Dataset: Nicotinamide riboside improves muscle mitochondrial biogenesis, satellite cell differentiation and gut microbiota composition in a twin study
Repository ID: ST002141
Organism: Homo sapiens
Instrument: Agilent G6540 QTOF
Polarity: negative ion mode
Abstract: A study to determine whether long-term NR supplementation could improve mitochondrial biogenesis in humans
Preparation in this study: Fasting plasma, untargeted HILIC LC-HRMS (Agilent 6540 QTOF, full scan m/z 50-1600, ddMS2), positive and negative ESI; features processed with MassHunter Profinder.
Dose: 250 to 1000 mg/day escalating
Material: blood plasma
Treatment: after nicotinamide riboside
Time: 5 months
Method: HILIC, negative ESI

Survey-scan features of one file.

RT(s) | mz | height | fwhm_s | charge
172 | 406.993 | 1.4e3 | 49 | -
172 | 540.996 | 1.2e3 | 61 | -
172 | 492.996 | 1.1e3 | 29 | -
172 | 534.998 | 1.1e3 | 44 | -
172 | 542.996 | 1.1e3 | 32 | -
172 | 662.999 | 9.4e2 | 20 | -
172 | 704.997 | 8.9e2 | 21 | -
172 | 314.995 | 8.8e2 | 3 | -
173 | 382.997 | 1.3e3 | 31 | -
173 | 574.994 | 1.1e3 | 13 | -
173 | 428.995 | 1.0e3 | 12 | -
173 | 692.999 | 9.5e2 | 23 | -
173 | 132.868 | 9.0e2 | 17 | -
173 | 480.995 | 8.9e2 | 5 | -
173 | 230.988 | 8.9e2 | 21 | -
174 | 468.994 | 1.3e3 | 11 | -
174 | 432.993 | 1.1e3 | 5 | -
174 | 572.997 | 1.0e3 | 18 | -
174 | 336.994 | 1.0e3 | 5 | -
174 | 629.002 | 9.9e2 | 20 | -
174 | 767.003 | 9.8e2 | 59 | -
174 | 513.000 | 9.8e2 | 24 | -
174 | 646.993 | 9.4e2 | 4 | -
174 | 520.996 | 9.2e2 | 13 | -
174 | 344.989 | 1.2e3 | 15 | -
174 | 334.990 | 1.2e3 | 7 | -
174 | 602.995 | 1.2e3 | 28 | -
174 | 586.999 | 1.0e3 | 28 | -
174 | 362.993 | 9.8e2 | 24 | -
174 | 560.999 | 9.6e2 | 29 | -
174 | 618.996 | 9.4e2 | 9 | -
174 | 378.993 | 8.8e2 | 10 | -
175 | 502.999 | 1.2e3 | 13 | -
175 | 467.001 | 1.1e3 | 7 | -
175 | 566.997 | 1.1e3 | 21 | -
175 | 552.999 | 1.0e3 | 27 | -
175 | 617.000 | 9.7e2 | 18 | -
175 | 627.000 | 9.6e2 | 28 | -
175 | 330.994 | 9.4e2 | 3 | -
175 | 450.990 | 1.3e3 | 22 | -
175 | 404.994 | 9.7e2 | 7 | -
175 | 711.002 | 9.0e2 | 18 | -
176 | 464.997 | 1.1e3 | 18 | -
176 | 456.992 | 1.1e3 | 6 | -
176 | 843.000 | 9.8e2 | 11 | -
176 | 298.996 | 8.9e2 | 18 | -
177 | 554.999 | 1.3e3 | 11 | -
177 | 320.994 | 1.0e3 | 12 | -
177 | 412.997 | 1.0e3 | 9 | -
177 | 312.994 | 9.2e2 | 9 | -
177 | 544.990 | 1.0e3 | 8 | -
177 | 675.004 | 9.6e2 | 21 | -
177 | 640.996 | 9.5e2 | 21 | -
177 | 723.001 | 9.3e2 | 26 | -
177 | 226.992 | 9.2e2 | 4 | -
177 | 274.993 | 8.8e2 | 15 | -
178 | 699.000 | 1.2e3 | 10 | -
178 | 719.008 | 1.1e3 | 23 | -
178 | 801.009 | 1.1e3 | 10 | -
178 | 712.998 | 9.9e2 | 18 | -
178 | 558.994 | 9.3e2 | 7 | -
178 | 799.002 | 8.8e2 | 17 | -
178 | 248.961 | 1.2e3 | 37 | -
178 | 424.994 | 1.0e3 | 29 | -
178 | 685.001 | 9.1e2 | 9 | -
178 | 647.001 | 8.9e2 | 17 | -
179 | 336.990 | 1.2e3 | 26 | -
179 | 504.998 | 1.2e3 | 18 | -
179 | 497.002 | 1.2e3 | 21 | -
179 | 346.994 | 1.1e3 | 21 | -
179 | 338.996 | 1.1e3 | 13 | -
179 | 727.006 | 1.0e3 | 10 | -
179 | 596.997 | 9.8e2 | 28 | -
179 | 366.990 | 9.8e2 | 24 | -
179 | 736.998 | 9.8e2 | 17 | -
180 | 332.996 | 1.2e3 | 20 | -
180 | 372.995 | 1.2e3 | 15 | -
180 | 707.001 | 1.0e3 | 13 | -
180 | 494.995 | 9.9e2 | 36 | -
180 | 514.995 | 9.9e2 | 9 | -
180 | 352.990 | 9.7e2 | 12 | -
180 | 644.996 | 9.0e2 | 15 | -
180 | 344.987 | 1.2e3 | 10 | -
180 | 548.998 | 1.1e3 | 27 | -
180 | 488.992 | 1.1e3 | 11 | -
180 | 442.996 | 1.0e3 | 18 | -
180 | 604.997 | 1.0e3 | 25 | -
180 | 316.990 | 9.7e2 | 13 | -
180 | 771.000 | 9.3e2 | 20 | -
180 | 545.000 | 9.2e2 | 10 | -
181 | 462.995 | 1.2e3 | 20 | -
181 | 517.001 | 1.1e3 | 10 | -
181 | 410.993 | 1.1e3 | 26 | -
181 | 595.002 | 1.0e3 | 6 | -
181 | 665.000 | 1.0e3 | 4 | -
181 | 651.002 | 1.0e3 | 10 | -
181 | 704.999 | 8.9e2 | 10 | -
182 | 526.996 | 1.1e3 | 17 | -
182 | 564.998 | 1.0e3 | 13 | -
182 | 614.996 | 9.7e2 | 17 | -
182 | 532.998 | 9.7e2 | 5 | -
182 | 354.995 | 9.6e2 | 7 | -
182 | 729.003 | 9.3e2 | 26 | -
182 | 708.995 | 9.0e2 | 5 | -
182 | 258.998 | 8.8e2 | 4 | -
182 | 468.990 | 1.4e3 | 8 | -
182 | 296.998 | 1.1e3 | 5 | -
182 | 498.991 | 1.0e3 | 8 | -
183 | 356.995 | 1.4e3 | 16 | -
183 | 400.993 | 1.2e3 | 14 | -
183 | 642.995 | 1.1e3 | 6 | -
183 | 628.997 | 1.1e3 | 9 | -
183 | 743.008 | 9.3e2 | 11 | -
183 | 340.997 | 1.1e3 | 18 | -
183 | 598.998 | 1.1e3 | 17 | -
183 | 428.998 | 9.5e2 | 10 | -
183 | 259.001 | 9.4e2 | 13 | -
184 | 268.988 | 1.2e3 | 6 | -
184 | 452.995 | 1.2e3 | 13 | -
184 | 432.997 | 1.1e3 | 24 | -
184 | 486.999 | 1.0e3 | 11 | -
184 | 753.008 | 1.0e3 | 6 | -
184 | 256.987 | 1.0e3 | 12 | -
184 | 378.993 | 9.7e2 | 10 | -
184 | 448.990 | 9.4e2 | 9 | -
184 | 873.008 | 9.2e2 | 6 | -
185 | 482.996 | 1.3e3 | 40 | -
185 | 392.991 | 1.2e3 | 32 | -
185 | 484.994 | 1.1e3 | 18 | -
185 | 424.986 | 1.1e3 | 5 | -
185 | 679.000 | 1.1e3 | 21 | -
185 | 342.990 | 1.1e3 | 7 | -
185 | 500.994 | 1.1e3 | 18 | -
185 | 582.996 | 1.1e3 | 17 | -
185 | 684.999 | 9.5e2 | 7 | -
185 | 682.994 | 9.4e2 | 5 | -
185 | 516.994 | 9.3e2 | 7 | -
185 | 623.000 | 9.2e2 | 6 | -
185 | 321.001 | 9.0e2 | 10 | -
185 | 747.001 | 8.8e2 | 9 | -
185 | 394.991 | 1.3e3 | 20 | -
185 | 524.994 | 1.2e3 | 29 | -
185 | 594.998 | 1.1e3 | 8 | -
185 | 538.995 | 1.1e3 | 19 | -
185 | 384.990 | 1.1e3 | 11 | -
185 | 480.999 | 1.0e3 | 13 | -
185 | 526.989 | 9.8e2 | 6 | -
185 | 546.997 | 9.6e2 | 9 | -
185 | 414.992 | 9.2e2 | 4 | -
185 | 635.005 | 9.1e2 | 5 | -
186 | 550.995 | 1.1e3 | 31 | -
186 | 576.997 | 9.6e2 | 5 | -
186 | 508.991 | 9.5e2 | 18 | -
186 | 460.995 | 9.3e2 | 10 | -
186 | 731.002 | 9.2e2 | 18 | -
186 | 368.990 | 1.2e3 | 14 | -
186 | 490.992 | 1.2e3 | 9 | -
186 | 555.004 | 9.7e2 | 8 | -
186 | 446.996 | 9.5e2 | 12 | -
186 | 773.012 | 9.3e2 | 6 | -
186 | 411.001 | 9.2e2 | 6 | -
186 | 306.996 | 9.1e2 | 14 | -
186 | 456.997 | 8.9e2 | 9 | -
187 | 474.994 | 9.8e2 | 9 | -
187 | 486.994 | 9.4e2 | 4 | -
187 | 262.996 | 9.1e2 | 4 | -
187 | 469.000 | 9.0e2 | 7 | -
188 | 386.992 | 1.4e3 | 24 | -
188 | 226.995 | 9.0e2 | 4 | -
188 | 652.997 | 8.9e2 | 10 | -
188 | 714.993 | 9.0e2 | 6 | -
190 | 1138.492 | 1.4e3 | 4 | -
190 | 1220.456 | 1.1e3 | 4 | -
191 | 1222.454 | 1.3e3 | 4 | -
191 | 1136.495 | 1.2e3 | 4 | -
191 | 1306.421 | 9.3e2 | 4 | 1
191 | 1052.534 | 1.4e3 | 4 | 1
191 | 1474.344 | 9.7e2 | 4 | -
193 | 634.725 | 1.4e3 | 6 | -
194 | 466.802 | 9.9e2 | 6 | -
196 | 294.985 | 1.1e3 | 6 | -
196 | 373.002 | 9.4e2 | 4 | -
196 | 314.993 | 8.8e2 | 6 | -
196 | 630.425 | 9.9e2 | 4 | -
197 | 1002.087 | 1.2e3 | 3 | -
197 | 780.287 | 1.0e3 | 12 | -
197 | 480.563 | 1.3e3 | 4 | -
199 | 587.007 | 9.0e2 | 6 | -
202 | 260.763 | 1.1e3 | 7 | -
202 | 455.004 | 1.3e3 | 5 | -
202 | 522.996 | 1.3e3 | 23 | -
202 | 556.492 | 1.3e3 | 10 | 2
202 | 452.993 | 1.1e3 | 4 | -
202 | 547.001 | 1.1e3 | 6 | -
202 | 482.560 | 1.1e3 | 16 | -
202 | 378.991 | 1.0e3 | 4 | -
202 | 719.007 | 9.8e2 | 4 | -
202 | 674.999 | 8.9e2 | 6 | -
202 | 792.997 | 8.8e2 | 7 | -
203 | 481.002 | 1.3e3 | 5 | -
203 | 396.993 | 1.2e3 | 6 | -
203 | 671.002 | 1.2e3 | 20 | -
203 | 600.997 | 1.2e3 | 16 | -
203 | 609.002 | 1.1e3 | 11 | -
203 | 697.001 | 1.1e3 | 29 | -
203 | 689.005 | 1.1e3 | 3 | -
203 | 352.993 | 1.1e3 | 6 | -
203 | 508.998 | 1.0e3 | 7 | -
203 | 476.992 | 1.0e3 | 4 | -
203 | 408.629 | 1.0e3 | 6 | -
203 | 484.558 | 9.5e2 | 14 | -
203 | 70.946 | 9.2e2 | 5 | -
203 | 292.986 | 8.9e2 | 3 | -
204 | 955.976 | 1.3e3 | 16 | -
204 | 344.985 | 1.3e3 | 13 | -
204 | 582.999 | 1.3e3 | 11 | -
204 | 588.996 | 1.2e3 | 40 | -
204 | 514.995 | 1.2e3 | 7 | -
204 | 338.999 | 1.2e3 | 7 | -
204 | 468.994 | 1.2e3 | 7 | -
204 | 424.993 | 1.1e3 | 17 | -
204 | 612.999 | 1.1e3 | 28 | -
204 | 340.994 | 1.1e3 | 13 | -
204 | 430.996 | 1.1e3 | 6 | -
204 | 418.997 | 1.0e3 | 9 | -
204 | 704.356 | 1.0e3 | 8 | -
204 | 392.989 | 1.0e3 | 10 | -
204 | 412.996 | 1.0e3 | 9 | -
204 | 593.002 | 1.0e3 | 13 | -
204 | 741.001 | 1.0e3 | 16 | -
204 | 288.993 | 1.0e3 | 7 | -
204 | 687.004 | 9.9e2 | 44 | -
204 | 699.002 | 9.7e2 | 6 | -
204 | 781.001 | 9.7e2 | 70 | -
204 | 726.999 | 9.1e2 | 8 | -
204 | 630.426 | 9.0e2 | 12 | -
204 | 751.005 | 8.9e2 | 2 | -
204 | 531.000 | 1.3e3 | 12 | -
204 | 466.997 | 1.3e3 | 28 | -
204 | 383.000 | 1.3e3 | 7 | -
204 | 462.998 | 1.2e3 | 10 | -
204 | 460.998 | 1.2e3 | 11 | -
204 | 394.987 | 1.2e3 | 7 | -
204 | 380.994 | 1.1e3 | 31 | -
204 | 590.999 | 1.1e3 | 21 | -
204 | 450.991 | 1.1e3 | 6 | -
204 | 632.421 | 1.1e3 | 9 | -
204 | 658.999 | 1.1e3 | 7 | -
204 | 703.011 | 1.1e3 | 7 | -
204 | 747.002 | 1.1e3 | 7 | -
204 | 552.996 | 1.1e3 | 9 | -
204 | 362.991 | 1.1e3 | 9 | -
204 | 574.998 | 1.1e3 | 12 | -
204 | 480.995 | 1.1e3 | 6 | -
204 | 406.995 | 1.0e3 | 13 | -
204 | 743.005 | 1.0e3 | 9 | -
204 | 770.993 | 1.0e3 | 7 | -
204 | 316.995 | 1.0e3 | 16 | -
204 | 632.999 | 9.9e2 | 7 | -
204 | 570.997 | 9.9e2 | 18 | -
204 | 330.700 | 9.7e2 | 21 | -
204 | 903.000 | 9.2e2 | 5 | -
205 | 580.997 | 1.4e3 | 10 | -
205 | 500.995 | 1.4e3 | 25 | -
205 | 616.999 | 1.4e3 | 32 | -
205 | 587.000 | 1.4e3 | 21 | -
205 | 391.001 | 1.3e3 | 13 | -
205 | 448.996 | 1.3e3 | 5 | -
205 | 607.000 | 1.3e3 | 14 | -
205 | 550.998 | 1.2e3 | 30 | -
205 | 444.988 | 1.2e3 | 6 | -
205 | 618.997 | 1.2e3 | 7 | -
205 | 533.000 | 1.2e3 | 8 | -
205 | 512.998 | 1.2e3 | 28 | -
205 | 502.998 | 1.2e3 | 12 | -
205 | 260.761 | 1.2e3 | 20 | -
205 | 505.000 | 1.1e3 | 18 | -
205 | 344.989 | 1.1e3 | 10 | -
205 | 540.991 | 1.1e3 | 5 | -
205 | 625.001 | 1.1e3 | 59 | -
205 | 160.842 | 1.1e3 | 18 | -
205 | 526.999 | 1.1e3 | 9 | -
205 | 543.003 | 1.1e3 | 7 | -
205 | 599.001 | 1.1e3 | 34 | 1
205 | 644.999 | 1.1e3 | 17 | -
205 | 478.998 | 1.1e3 | 15 | -
205 | 667.001 | 1.1e3 | 61 | -
205 | 474.994 | 1.1e3 | 31 | -
205 | 701.004 | 1.0e3 | 10 | -
205 | 362.997 | 1.0e3 | 13 | -
205 | 564.998 | 1.0e3 | 4 | -
205 | 404.999 | 9.7e2 | 14 | -
205 | 554.997 | 9.5e2 | 6 | -
205 | 706.354 | 9.0e2 | 10 | -
205 | 254.990 | 8.9e2 | 21 | -
205 | 162.839 | 1.2e3 | 14 | -
205 | 679.001 | 1.1e3 | 21 | -
205 | 256.767 | 1.1e3 | 17 | -
205 | 704.996 | 1.1e3 | 5 | -
205 | 748.995 | 1.0e3 | 11 | -
205 | 136.863 | 1.0e3 | 11 | -
205 | 480.559 | 1.0e3 | 14 | -
205 | 677.005 | 9.7e2 | 10 | -
205 | 631.005 | 9.6e2 | 6 | -
205 | 706.997 | 9.1e2 | 9 | -
205 | 641.003 | 8.8e2 | 20 | -
206 | 544.995 | 1.3e3 | 28 | -
206 | 506.995 | 1.3e3 | 32 | -
206 | 488.998 | 1.2e3 | 12 | -
206 | 540.996 | 1.2e3 | 24 | -
206 | 1008.070 | 1.2e3 | 9 | -
206 | 611.002 | 1.2e3 | 10 | -
206 | 370.995 | 1.2e3 | 14 | -
206 | 322.993 | 1.2e3 | 22 | -
206 | 511.001 | 1.2e3 | 8 | -
206 | 286.987 | 1.1e3 | 15 | -
206 | 285.000 | 1.1e3 | 4 | -
206 | 306.997 | 1.1e3 | 12 | -
206 | 478.993 | 1.1e3 | 34 | -
206 | 428.992 | 1.1e3 | 7 | -
206 | 412.988 | 1.0e3 | 5 | -
206 | 558.490 | 1.0e3 | 13 | 2
206 | 777.004 | 1.0e3 | 13 | -
206 | 672.992 | 1.0e3 | 4 | -
206 | 569.003 | 9.9e2 | 13 | -
206 | 801.006 | 9.6e2 | 6 | -
206 | 708.350 | 9.1e2 | 12 | -
207 | 404.993 | 1.4e3 | 13 | -
207 | 562.993 | 1.4e3 | 6 | -
207 | 751.000 | 1.2e3 | 3 | -
207 | 402.990 | 1.1e3 | 9 | -
207 | 410.991 | 1.1e3 | 7 | -
207 | 379.000 | 1.1e3 | 6 | -
207 | 388.996 | 1.1e3 | 19 | -
207 | 725.001 | 1.0e3 | 19 | -
207 | 691.002 | 9.9e2 | 9 | -
207 | 713.007 | 9.9e2 | 7 | -
207 | 408.626 | 9.3e2 | 12 | -
207 | 755.004 | 9.3e2 | 11 | -
207 | 304.995 | 9.2e2 | 5 | -
207 | 753.005 | 9.0e2 | 10 | -
207 | 584.997 | 1.4e3 | 12 | -
207 | 434.995 | 1.3e3 | 28 | -
207 | 432.996 | 1.3e3 | 26 | -
207 | 382.993 | 1.2e3 | 15 | -
207 | 524.997 | 1.2e3 | 8 | -
207 | 702.999 | 1.1e3 | 24 | -
207 | 669.004 | 1.1e3 | 45 | -
207 | 675.006 | 1.1e3 | 4 | -
207 | 787.006 | 1.0e3 | 12 | -
207 | 454.994 | 9.9e2 | 4 | -
207 | 330.995 | 9.5e2 | 11 | -
208 | 528.994 | 1.1e3 | 17 | -
208 | 292.989 | 1.3e3 | 23 | -
208 | 394.995 | 1.2e3 | 9 | -
208 | 423.002 | 1.2e3 | 5 | -
208 | 446.995 | 1.2e3 | 54 | -
208 | 250.993 | 1.2e3 | 17 | -
208 | 262.995 | 1.1e3 | 7 | -
208 | 230.988 | 1.0e3 | 12 | -
208 | 648.997 | 1.0e3 | 35 | -
208 | 729.004 | 9.6e2 | 21 | -
208 | 320.991 | 9.1e2 | 5 | -
208 | 933.017 | 9.0e2 | 7 | -
209 | 518.994 | 1.2e3 | 23 | -
209 | 576.998 | 1.1e3 | 12 | -
209 | 620.999 | 1.1e3 | 20 | -
209 | 274.992 | 1.1e3 | 6 | -
209 | 497.002 | 1.1e3 | 4 | -
209 | 744.999 | 1.0e3 | 21 | -
209 | 727.004 | 1.0e3 | 68 | -
209 | 793.011 | 9.4e2 | 5 | -
210 | 483.000 | 1.2e3 | 10 | -
210 | 480.995 | 1.2e3 | 5 | -
210 | 296.996 | 1.1e3 | 71 | -
210 | 546.996 | 1.1e3 | 6 | -
210 | 280.987 | 1.0e3 | 18 | -
210 | 639.003 | 9.9e2 | 10 | -
210 | 673.007 | 9.8e2 | 4 | -
210 | 761.003 | 9.7e2 | 17 | -
210 | 733.006 | 9.7e2 | 15 | -
210 | 739.003 | 9.1e2 | 12 | -
210 | 843.009 | 8.9e2 | 27 | -
210 | 438.999 | 1.2e3 | 10 | -
210 | 563.001 | 1.2e3 | 12 | -
210 | 643.002 | 1.2e3 | 21 | -
210 | 386.993 | 1.1e3 | 11 | -
210 | 406.989 | 1.1e3 | 4 | -
210 | 731.002 | 1.0e3 | 32 | -
210 | 366.990 | 9.9e2 | 5 | -
210 | 665.001 | 9.8e2 | 34 | -
210 | 847.010 | 9.4e2 | 10 | -
210 | 833.011 | 8.9e2 | 7 | -
211 | 555.003 | 1.2e3 | 12 | -
211 | 372.991 | 1.2e3 | 8 | -
211 | 602.995 | 1.2e3 | 14 | -
211 | 396.994 | 1.1e3 | 18 | -
211 | 652.998 | 1.0e3 | 12 | -
211 | 360.993 | 9.1e2 | 6 | -
211 | 410.996 | 8.9e2 | 7 | -
